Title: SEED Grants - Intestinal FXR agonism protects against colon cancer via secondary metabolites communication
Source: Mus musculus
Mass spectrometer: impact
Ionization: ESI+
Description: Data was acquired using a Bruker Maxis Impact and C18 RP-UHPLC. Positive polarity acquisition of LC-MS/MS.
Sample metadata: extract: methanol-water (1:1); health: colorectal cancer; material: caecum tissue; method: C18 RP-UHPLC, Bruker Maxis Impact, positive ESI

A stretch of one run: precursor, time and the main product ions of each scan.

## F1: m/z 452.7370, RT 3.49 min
> 70 % | 263.138
30–70 % | 120.080; 237.132; 408.234
10–30 % | 112.086; 155.081; 157.105; 167.115; 192.112; 195.112; 209.140; 252.135; 254.161; 264.140; 274.152; 361.187; 371.204; 380.242; 409.239; 416.225; 440.231
≤ 10 % | 140.080; 194.129; 196.115; 212.138; 302.149; 316.171; 363.208

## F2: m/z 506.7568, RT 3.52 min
> 70 % | 129.102
30–70 % | 226.118
10–30 % | 84.082; 86.097; 102.056; 157.059; 171.112; 173.093; 185.087; 201.083; 209.094; 213.087; 215.137; 216.147; 219.079; 225.168; 231.149; 240.131; 243.172; 244.133; 258.142; 260.199; 277.132; 310.179; 344.129; 373.175; 391.199; 415.163

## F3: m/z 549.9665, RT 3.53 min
> 70 % | 513.205; 515.205
30–70 % | 129.102; 317.074
10–30 % | 98.990; 102.058; 110.072; 116.070; 120.081; 131.075; 141.070; 158.101; 173.124; 184.074; 203.138; 210.122; 229.006; 244.133; 244.170; 258.931; 278.070; 308.055; 331.148; 339.097; 391.211; 493.024; 546.901; 548.093

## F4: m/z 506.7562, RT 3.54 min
> 70 % | 129.103
30–70 % | 226.117; 244.129
10–30 % | 84.082; 209.093; 213.091; 215.138; 216.132; 219.081; 240.132; 391.194
≤ 10 % | 104.052; 120.081; 167.086; 171.111; 173.093; 184.109; 185.090; 197.131; 201.085; 227.101; 227.127; 243.134; 319.144; 344.120; 359.191; 405.205; 478.224

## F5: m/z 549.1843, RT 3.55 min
> 70 % | 549.184
10–30 % | 513.211
≤ 10 % | 82.946; 101.071; 115.966; 129.102; 131.080; 149.037; 162.095; 207.026; 220.130; 241.117; 244.165; 245.943; 253.012; 265.104; 271.112; 289.040; 303.936; 312.177; 322.199; 420.985; 463.100; 468.863; 477.221; 510.317; 515.201; 527.586

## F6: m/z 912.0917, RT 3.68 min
> 70 % | 221.129; 885.435; 885.768
30–70 % | 244.164; 885.104; 886.105; 886.445
10–30 % | 120.080; 147.113; 222.134; 270.111; 331.200; 367.022; 886.785
≤ 10 % | 127.084; 226.120; 249.124; 250.127; 355.193; 447.220; 518.232; 565.288; 783.384; 802.403; 802.744; 803.054; 851.425; 852.088

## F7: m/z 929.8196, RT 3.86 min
> 70 % | 327.213
30–70 % | 272.168; 619.837
10–30 % | 175.115; 228.140; 273.168; 299.222; 328.150; 328.215; 371.238; 457.191; 511.255; 541.341; 542.345; 546.781; 610.841; 611.302; 611.802; 620.347; 624.286; 669.391; 718.855; 911.538
≤ 10 % | 102.058; 547.292; 603.298; 620.852; 718.347

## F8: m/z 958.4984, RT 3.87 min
> 70 % | 958.500
30–70 % | 286.113; 300.164; 697.304; 714.317; 827.406
10–30 % | 141.100; 159.090; 228.132; 272.173; 285.159; 301.172; 398.133; 399.198; 429.211; 511.226; 528.246; 530.295; 543.249; 652.277; 659.334; 680.261; 782.390; 799.400; 810.374; 811.389; 828.415; 942.487

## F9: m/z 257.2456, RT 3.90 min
> 70 % | 255.064
30–70 % | 199.075
10–30 % | 137.024; 152.060; 153.065; 171.085; 181.061; 200.079; 210.065; 227.067
≤ 10 % | 91.054; 92.117; 93.069; 119.045; 125.100; 128.066; 133.055; 143.083; 150.024; 150.048; 153.016; 160.118; 179.026; 184.053; 209.070; 228.076; 237.049; 238.056

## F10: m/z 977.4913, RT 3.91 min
> 70 % | 272.170
30–70 % | 371.238; 541.341; 619.840; 620.342
10–30 % | 175.119; 227.064; 255.144; 273.172; 310.137; 318.130; 346.120; 457.188; 484.323; 542.346; 620.839; 669.400; 670.404; 723.360; 724.357; 782.483; 911.536
≤ 10 % | 181.097; 201.128; 372.240; 676.885; 698.339; 723.861

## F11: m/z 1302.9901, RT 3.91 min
> 70 % | 1302.984
≤ 10 % | 175.114; 255.145; 272.165; 346.122; 424.207; 465.178; 541.326; 570.294; 915.531; 1135.786; 1155.670; 1221.325; 1221.611; 1222.286; 1222.628; 1223.271; 1238.649; 1239.578; 1252.417; 1259.629; 1269.167; 1277.569; 1278.082; 1292.146; 1297.330; 1299.746; 1300.522

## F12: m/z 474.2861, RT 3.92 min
> 70 % | 120.080
30–70 % | 438.248
10–30 % | 86.098; 186.087; 253.164; 439.252; 465.281
≤ 10 % | 84.047; 112.086; 115.087; 143.117; 168.077; 171.113; 187.143; 192.148; 213.132; 219.135; 279.165; 298.186; 312.203; 312.706; 327.215; 385.734; 410.248; 420.228; 421.219; 455.271; 467.274

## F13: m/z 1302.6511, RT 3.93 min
> 70 % | 1302.649
≤ 10 % | 174.045; 197.131; 227.072; 272.172; 369.196; 423.219; 536.236; 619.828; 624.321; 723.362; 782.502; 889.893; 943.984; 1137.912; 1221.283; 1221.339; 1221.682; 1222.023; 1222.280; 1222.793; 1276.717; 1283.013; 1286.627; 1288.326; 1290.542; 1297.007; 1297.644

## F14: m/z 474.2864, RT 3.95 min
> 70 % | 120.080
30–70 % | 438.245
10–30 % | 101.072; 103.055; 121.082; 143.118; 168.077; 169.064; 171.113; 197.114; 253.165; 343.241; 420.234; 465.277; 465.790
≤ 10 % | 112.086; 158.093; 169.096; 187.139; 213.130; 215.141; 230.164; 241.128; 280.180; 326.213; 400.262; 408.743; 455.269

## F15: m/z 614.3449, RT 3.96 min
> 70 % | 383.276
30–70 % | 159.091; 225.170; 355.280; 541.360; 569.355
10–30 % | 86.097; 130.064; 172.071; 183.111; 200.139; 226.081; 240.133; 242.197; 245.184; 253.165; 270.192; 286.113; 335.098; 366.249; 384.278; 435.233; 542.363; 548.798; 549.297; 570.359
≤ 10 % | 157.107; 269.086

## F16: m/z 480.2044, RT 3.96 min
> 70 % | 135.080; 209.116
10–30 % | 173.095; 210.121
≤ 10 % | 133.068; 136.084; 147.077; 175.113; 177.088; 193.084; 205.068; 207.081; 223.077; 251.128; 345.115; 373.145; 399.158; 480.202

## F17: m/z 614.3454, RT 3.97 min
> 70 % | 383.275; 569.353
30–70 % | 159.091; 225.170; 270.191; 355.280; 541.360
10–30 % | 86.097; 130.065; 132.102; 157.107; 170.059; 172.070; 183.112; 200.139; 240.134; 242.196; 245.185; 253.165; 269.087; 335.098; 366.247; 384.279; 435.233; 542.364; 548.796; 549.297; 570.356

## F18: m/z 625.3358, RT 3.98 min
> 70 % | 622.028
30–70 % | 623.032
10–30 % | 540.005
≤ 10 % | 477.987; 541.006; 625.334

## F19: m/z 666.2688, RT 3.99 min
> 70 % | 209.116
10–30 % | 135.079; 173.095; 210.120; 434.197; 537.226; 591.235; 622.030; 666.268
≤ 10 % | 175.110; 177.033; 217.062; 218.052; 249.092; 334.114; 352.116; 502.190; 538.229

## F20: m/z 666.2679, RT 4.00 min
> 70 % | 209.116
10–30 % | 210.118; 249.093; 537.226; 591.231; 622.033; 666.264
≤ 10 % | 86.097; 135.077; 173.094; 177.040; 181.058; 193.082; 200.073; 207.081; 218.042; 223.077; 251.125; 334.104; 373.146; 417.176; 434.201; 503.198; 538.228; 539.230; 592.238; 623.021; 647.815

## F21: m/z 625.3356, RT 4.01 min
> 70 % | 622.028
10–30 % | 540.006; 623.032
≤ 10 % | 477.988; 558.017

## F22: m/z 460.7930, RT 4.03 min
> 70 % | 183.101
10–30 % | 129.099; 166.087
≤ 10 % | 84.083; 86.099; 120.081; 121.086; 132.084; 151.038; 171.107; 181.047; 184.080; 184.116; 197.163; 320.947; 348.127; 385.761

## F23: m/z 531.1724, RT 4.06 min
> 70 % | 531.169
10–30 % | 495.194
≤ 10 % | 86.096; 102.055; 120.079; 129.098; 130.022; 130.068; 161.137; 168.144; 171.075; 191.949; 256.083; 259.000; 259.085; 261.089; 263.139; 287.136; 299.092; 319.130; 356.271; 367.034; 374.251; 404.250; 421.157; 462.269; 480.280; 528.300

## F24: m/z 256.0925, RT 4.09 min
> 70 % | 170.094
30–70 % | 153.068; 214.082
10–30 % | 152.059; 169.085; 171.095; 196.072
≤ 10 % | 128.060; 168.079; 215.087; 256.091

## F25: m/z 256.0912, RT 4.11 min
> 70 % | 170.093
30–70 % | 153.066; 214.082
10–30 % | 152.057; 168.079; 169.086; 171.096; 215.085
≤ 10 % | 128.985; 154.070; 167.067; 196.070; 256.090

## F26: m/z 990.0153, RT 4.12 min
> 70 % | 990.013
≤ 10 % | 86.094; 112.090; 158.090; 195.099; 215.094; 226.112; 229.168; 348.154; 446.219; 544.071; 560.255; 574.325; 671.867; 686.375; 823.894; 844.484; 865.663; 889.000; 933.387; 952.806; 962.883; 969.399; 977.538; 980.512; 981.008; 981.490; 982.007

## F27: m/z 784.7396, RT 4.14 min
> 70 % | 167.077; 183.147; 266.147; 339.196; 397.131
30–70 % | 185.088; 211.137; 231.057; 415.139; 496.200; 750.400; 750.917
10–30 % | 157.100; 184.070; 197.128; 238.149; 256.159; 282.104; 328.109; 340.200; 416.144; 497.198; 613.682; 668.132; 670.130; 708.054; 751.411; 751.900

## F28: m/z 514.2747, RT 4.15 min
> 70 % | 335.230
30–70 % | 227.139; 317.221; 353.240; 460.246; 478.255
10–30 % | 126.020; 171.112; 185.127; 199.144; 208.059; 209.127; 213.158; 223.142; 225.162; 235.143; 253.154; 253.188; 267.166; 287.144; 293.184; 304.171; 307.236; 336.236; 337.244; 354.248; 462.256; 496.264

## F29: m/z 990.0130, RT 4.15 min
> 70 % | 990.017
10–30 % | 964.238
≤ 10 % | 107.963; 130.093; 172.106; 173.127; 175.118; 183.152; 203.109; 258.098; 370.255; 371.201; 511.283; 529.224; 530.797; 548.241; 558.212; 560.243; 741.358; 751.669; 762.846; 775.557; 791.704; 797.416; 838.669; 863.546; 888.601; 946.513

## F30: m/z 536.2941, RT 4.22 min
> 70 % | 159.090
10–30 % | 86.098; 132.098; 160.093; 170.060; 172.073; 183.111; 199.177; 226.079; 227.177; 245.183; 271.106; 272.176; 316.126; 335.097
≤ 10 % | 132.079; 141.101; 187.089; 216.099; 240.133; 252.064; 269.085; 286.115; 288.133; 369.119; 380.120; 399.203; 466.189

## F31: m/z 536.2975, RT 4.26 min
> 70 % | 302.990
30–70 % | 188.072; 348.975
10–30 % | 293.959; 301.981; 303.989; 319.984; 349.978
≤ 10 % | 184.072; 189.076; 234.970; 277.974; 294.969; 300.986; 311.972; 313.991; 347.973; 367.974; 368.174

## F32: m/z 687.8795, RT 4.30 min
> 70 % | 159.091; 287.149; 530.344
30–70 % | 172.070; 245.184; 304.175; 400.233; 502.348; 531.347
10–30 % | 86.097; 120.080; 130.064; 183.111; 200.138; 240.133; 286.113; 288.151; 316.128; 335.099; 389.265; 417.260; 503.353; 508.764; 513.318; 557.279; 565.789; 622.332; 622.830

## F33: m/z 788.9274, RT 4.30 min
> 70 % | 732.439
30–70 % | 159.090; 245.185; 506.271; 723.382; 723.881; 733.443
10–30 % | 170.059; 172.070; 175.107; 200.137; 203.103; 226.082; 228.133; 286.113; 353.219; 399.198; 601.235; 609.814; 619.355; 658.826; 666.836; 667.341; 704.441; 714.877; 724.384; 780.417; 780.912

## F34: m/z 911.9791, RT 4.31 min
> 70 % | 245.184; 845.930; 846.425
30–70 % | 159.091; 172.070; 200.138; 228.096; 285.155; 286.116; 347.152; 399.196; 530.291; 659.335; 751.375; 789.389; 845.410; 846.933; 902.969; 903.471; 911.976
10–30 % | 157.059; 175.070; 228.138; 415.159; 513.268; 732.872; 789.894; 828.396

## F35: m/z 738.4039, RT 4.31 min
> 70 % | 631.391
30–70 % | 159.091; 172.071; 221.127; 245.184; 405.222; 603.395; 616.315; 632.396; 672.855
10–30 % | 86.096; 130.064; 200.138; 283.101; 286.114; 335.095; 380.118; 388.197; 490.315; 518.310; 559.291; 560.289; 607.803; 608.296; 616.815; 633.404; 673.356; 673.861

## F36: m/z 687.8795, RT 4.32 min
> 70 % | 159.091; 287.150; 530.344
30–70 % | 130.067; 172.071; 245.186; 304.174; 400.231; 503.348; 531.348; 622.330
10–30 % | 86.096; 120.080; 226.081; 286.112; 288.149; 300.172; 316.125; 335.099; 389.263; 398.128; 401.236; 417.260; 502.352; 557.280; 601.237; 613.819; 622.828

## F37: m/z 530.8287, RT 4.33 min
> 70 % | 120.080
30–70 % | 312.199; 421.219; 438.240; 511.292; 528.323
10–30 % | 86.100; 132.101; 141.064; 158.092; 168.075; 187.142; 245.189; 253.167; 256.153; 321.211; 326.702; 335.204; 408.743; 410.247; 411.232; 439.256; 455.267; 484.303; 504.249; 512.298; 513.301; 521.831

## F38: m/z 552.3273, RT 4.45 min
> 70 % | 184.073
10–30 % | 148.003; 484.251; 502.250; 516.317; 520.272; 536.240; 538.280
≤ 10 % | 129.104; 135.008; 150.142; 151.984; 184.138; 252.168; 337.103; 337.246; 355.076; 375.874; 380.059; 392.115; 396.256; 419.217; 462.268; 498.273; 530.281; 532.311; 534.317; 537.247

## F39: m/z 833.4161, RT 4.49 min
> 70 % | 258.143; 812.413
30–70 % | 169.097; 234.122; 262.082; 426.231; 517.262; 554.333; 616.333
10–30 % | 120.080; 129.102; 141.103; 159.076; 173.132; 200.138; 201.124; 216.094; 228.095; 240.132; 368.155; 376.181; 385.208; 386.166; 439.229; 499.255; 683.360; 813.430; 814.413

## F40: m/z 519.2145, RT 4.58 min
> 70 % | 191.105
10–30 % | 135.080; 192.107
≤ 10 % | 103.057; 116.015; 131.050; 144.014; 161.098; 162.020; 173.096; 177.034; 197.116; 211.137; 218.050; 265.084; 305.150; 350.239; 372.982; 436.207; 481.259; 519.212

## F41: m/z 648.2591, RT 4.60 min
> 70 % | 191.105
10–30 % | 135.079; 173.096; 192.110; 249.094; 519.224; 573.221
≤ 10 % | 145.065; 162.019; 175.109; 197.120; 205.066; 207.077; 230.082; 265.089; 275.057; 299.091; 302.190; 313.128; 334.105; 381.155; 398.177; 400.171; 416.189; 417.190; 494.789; 574.241; 648.259

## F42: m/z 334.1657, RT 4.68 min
> 70 % | 183.101
10–30 % | 149.060; 182.094; 184.109; 197.116
≤ 10 % | 105.034; 145.046; 150.059; 151.060; 262.111; 331.200

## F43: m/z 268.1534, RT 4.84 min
> 70 % | 151.111
10–30 % | 109.064; 122.070; 152.114
≤ 10 % | 91.057; 93.069; 95.084; 98.974; 105.020; 110.069; 123.076; 132.010; 134.993; 139.003; 147.113; 149.057; 160.028; 171.080; 187.110; 213.123; 217.069; 223.108; 225.096

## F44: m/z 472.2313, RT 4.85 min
> 70 % | 183.102
10–30 % | 184.103; 211.099
≤ 10 % | 133.101; 157.100; 160.125; 182.096; 191.141; 319.982; 331.212

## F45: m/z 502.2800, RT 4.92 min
> 70 % | 197.118; 211.133
30–70 % | 502.282
10–30 % | 196.110; 198.121; 212.137
≤ 10 % | 210.126

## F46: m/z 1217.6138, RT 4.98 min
> 70 % | 217.117
30–70 % | 547.283; 763.359; 864.408; 1140.557
10–30 % | 373.220; 374.220; 460.252; 461.252; 676.325; 677.331; 710.350; 764.361; 865.398; 966.967; 977.484; 978.497; 1057.517; 1106.536; 1107.038; 1139.578; 1141.572; 1163.077; 1211.581; 1212.604
≤ 10 % | 218.125; 930.956; 975.974

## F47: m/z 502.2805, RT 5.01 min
> 70 % | 211.133
10–30 % | 197.117; 212.136
≤ 10 % | 500.262

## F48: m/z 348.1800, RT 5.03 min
> 70 % | 197.117
10–30 % | 196.110; 198.121
≤ 10 % | 348.179

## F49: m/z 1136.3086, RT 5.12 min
> 70 % | 258.143
30–70 % | 120.079; 426.231; 567.207; 812.410
10–30 % | 104.054; 129.102; 136.074; 138.054; 204.087; 216.095; 230.116; 259.149; 270.107; 359.171; 377.179; 427.238; 456.680; 514.219; 554.329; 568.206; 584.231; 683.377; 698.239; 813.426; 1039.540; 1040.545; 1043.444

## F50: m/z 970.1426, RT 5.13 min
> 70 % | 120.081
30–70 % | 258.144; 426.233
10–30 % | 129.101; 169.098; 230.115; 359.172; 456.675; 554.330; 566.217; 567.206; 584.227; 683.375; 812.413; 912.352
≤ 10 % | 84.082; 136.074; 155.081; 234.121; 240.134; 246.088; 270.103; 465.683; 549.195; 698.245; 715.273; 813.418; 930.356

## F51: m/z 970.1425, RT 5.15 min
> 70 % | 120.080
30–70 % | 258.144; 426.233
10–30 % | 101.072; 129.101; 136.073; 169.096; 201.122; 213.084; 230.113; 231.112; 234.124; 246.089; 259.148; 270.110; 283.143; 355.122; 359.171; 456.679; 457.177; 567.204; 584.230; 683.373; 715.272; 812.412; 912.348; 913.352; 930.363
